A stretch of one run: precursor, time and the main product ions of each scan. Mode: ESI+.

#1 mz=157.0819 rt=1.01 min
84.9585 (4), 115.9659 (11), 125.0029 (4), 126.0197 (10), 137.0222 (6), 147.0366 (14), 157.0833 (100)

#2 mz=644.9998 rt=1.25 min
194.0154 (100), 312.8678 (75), 352.9213 (82), 405.0318 (89), 405.9608 (64), 444.0842 (66), 461.8835 (61), 568.8844 (68), 571.5778 (61), 597.6788 (77)

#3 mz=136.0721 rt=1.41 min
97.9886 (8), 98.9548 (6), 108.9654 (5), 114.0450 (9), 115.9655 (12), 116.9811 (4), 133.0610 (10), 136.0724 (100)

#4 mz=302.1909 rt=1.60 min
81.0669 (45), 82.0711 (22), 84.0788 (21), 102.0891 (100), 123.1147 (48), 140.0655 (31), 204.9961 (23), 209.0063 (33), 253.1392 (24), 292.9908 (37)

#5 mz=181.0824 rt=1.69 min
95.9711 (8), 118.9428 (6), 131.9702 (13), 159.9688 (18), 162.9723 (8), 169.9322 (6), 174.9796 (7), 181.0824 (100)

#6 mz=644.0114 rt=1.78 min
306.8928 (7), 391.9777 (7), 394.8183 (7), 409.1942 (7), 437.3350 (7), 448.8666 (8), 482.9044 (7), 496.8365 (7), 606.5551 (10), 644.0076 (100)

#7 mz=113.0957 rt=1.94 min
90.9497 (100), 99.0041 (96)

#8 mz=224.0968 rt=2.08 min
105.0332 (35), 137.0229 (23), 139.9537 (32), 143.9307 (24), 149.0890 (26), 152.9545 (30), 158.9962 (27), 159.9681 (25), 200.9830 (27), 224.0928 (100)

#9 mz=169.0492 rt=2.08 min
82.0378 (9), 109.0633 (12), 119.0057 (8), 125.9829 (7), 126.9702 (8), 139.9786 (8), 141.0533 (18), 151.0599 (8), 151.0746 (13), 169.0507 (100)

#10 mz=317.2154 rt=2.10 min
160.0798 (14), 176.0865 (22), 216.1232 (100), 217.1166 (15), 237.1546 (16), 253.9900 (12), 258.0460 (14), 300.1784 (13), 315.1965 (14), 317.2124 (51)

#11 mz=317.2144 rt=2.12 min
85.0635 (15), 123.1177 (16), 149.0574 (14), 159.0657 (28), 216.1229 (100), 217.1272 (19), 218.1312 (13), 242.1364 (13), 279.0862 (12), 317.2148 (70)

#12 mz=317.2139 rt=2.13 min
115.0377 (10), 126.0527 (9), 159.0622 (15), 176.0901 (16), 214.0131 (6), 216.1239 (100), 217.1214 (14), 233.0464 (7), 275.0649 (6), 317.2123 (37)

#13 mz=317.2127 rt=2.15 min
159.0632 (29), 176.0927 (24), 212.9812 (9), 216.1221 (100), 217.1282 (11), 221.9408 (10), 262.0691 (9), 285.0874 (11), 313.0319 (10), 317.2125 (74)

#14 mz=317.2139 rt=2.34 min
81.0672 (5), 102.0897 (100), 103.0916 (6), 115.0337 (6), 123.1154 (28), 128.1056 (8), 184.1697 (5), 192.0820 (4), 227.0949 (5), 317.2135 (39)

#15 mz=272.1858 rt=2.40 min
117.0685 (8), 123.1146 (11), 135.0878 (8), 156.1010 (8), 201.0821 (8), 203.0455 (10), 209.0314 (8), 213.0418 (10), 256.9767 (8), 272.1820 (100)

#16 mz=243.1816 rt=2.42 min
101.0568 (7), 102.0900 (35), 110.9748 (9), 123.1194 (21), 128.1039 (7), 172.9379 (6), 181.0877 (7), 215.0545 (9), 233.1104 (7), 243.1810 (100)

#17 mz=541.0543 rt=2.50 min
156.0104 (42), 157.0156 (6), 269.1306 (5), 271.0299 (100), 272.0352 (10), 273.0239 (6), 281.1360 (4), 283.1501 (4), 293.0145 (5), 499.0645 (3)

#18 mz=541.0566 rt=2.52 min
156.0105 (42), 157.0132 (5), 270.9917 (4), 271.0298 (100), 272.0347 (16), 273.0157 (10), 283.1492 (14), 290.9891 (5), 347.1749 (5), 425.9706 (5)

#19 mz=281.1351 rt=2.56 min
183.0242 (9), 184.0724 (10), 188.0655 (12), 221.0813 (11), 265.1383 (26), 268.0588 (12), 272.9210 (9), 273.9806 (11), 279.1222 (9), 281.1391 (100)

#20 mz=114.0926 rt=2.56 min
90.9459 (16), 100.9428 (12), 108.9642 (5), 114.0899 (100)

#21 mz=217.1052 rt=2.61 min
125.0624 (9), 129.0688 (9), 143.9700 (10), 170.1505 (10), 192.9586 (8), 198.0439 (14), 199.1268 (11), 200.0918 (10), 211.0080 (17), 217.1034 (100)

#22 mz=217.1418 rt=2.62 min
124.0825 (100), 145.0187 (69), 153.0475 (82), 162.0679 (74), 174.0515 (92), 175.1958 (85), 181.9994 (69), 192.9962 (69), 193.9331 (85), 195.9428 (74)

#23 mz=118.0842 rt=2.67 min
76.9306 (5), 90.8989 (5), 90.9432 (7), 100.0289 (8), 106.0206 (6), 107.9406 (7), 115.0528 (5), 118.0844 (100)

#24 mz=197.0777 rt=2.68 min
107.0430 (7), 133.1026 (11), 135.1168 (14), 139.1073 (7), 154.1262 (7), 169.0525 (7), 171.9985 (7), 184.0224 (7), 192.0172 (10), 197.0780 (100)

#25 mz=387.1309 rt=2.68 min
153.0195 (7), 213.0414 (42), 214.0473 (6), 231.0533 (31), 249.0646 (65), 250.0635 (7), 255.0490 (6), 289.0596 (6), 385.1604 (6), 387.1320 (100)

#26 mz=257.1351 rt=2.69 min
118.0754 (7), 134.0615 (7), 160.0851 (7), 180.0708 (7), 183.1084 (7), 193.0412 (8), 197.1248 (8), 211.0233 (7), 248.0429 (9), 257.1330 (100)

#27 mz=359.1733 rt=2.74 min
75.0452 (8), 181.0532 (18), 183.0930 (8), 199.0630 (32), 199.0997 (7), 217.0715 (70), 235.0845 (100), 236.0840 (24), 333.1176 (7), 359.1754 (77)

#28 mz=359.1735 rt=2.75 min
163.0710 (12), 181.0521 (9), 183.1125 (7), 199.0621 (28), 215.0594 (9), 217.0737 (100), 235.0859 (75), 236.0879 (17), 341.1743 (7), 359.1727 (73)

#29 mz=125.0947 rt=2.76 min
79.0473 (5), 81.0670 (9), 83.0468 (7), 84.9572 (18), 97.0992 (6), 98.1012 (8), 107.0816 (19), 125.0946 (100)

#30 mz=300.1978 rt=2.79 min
81.0728 (14), 123.1139 (15), 132.0517 (12), 143.0878 (15), 145.0479 (20), 193.1369 (57), 202.1105 (14), 216.1186 (12), 239.1308 (12), 300.1973 (100)

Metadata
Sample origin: Homo sapiens
Instrument: maXis
Study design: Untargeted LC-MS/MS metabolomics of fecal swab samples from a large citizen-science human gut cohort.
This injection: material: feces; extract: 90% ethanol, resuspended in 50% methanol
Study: AmericanGut3K dataset
Accession: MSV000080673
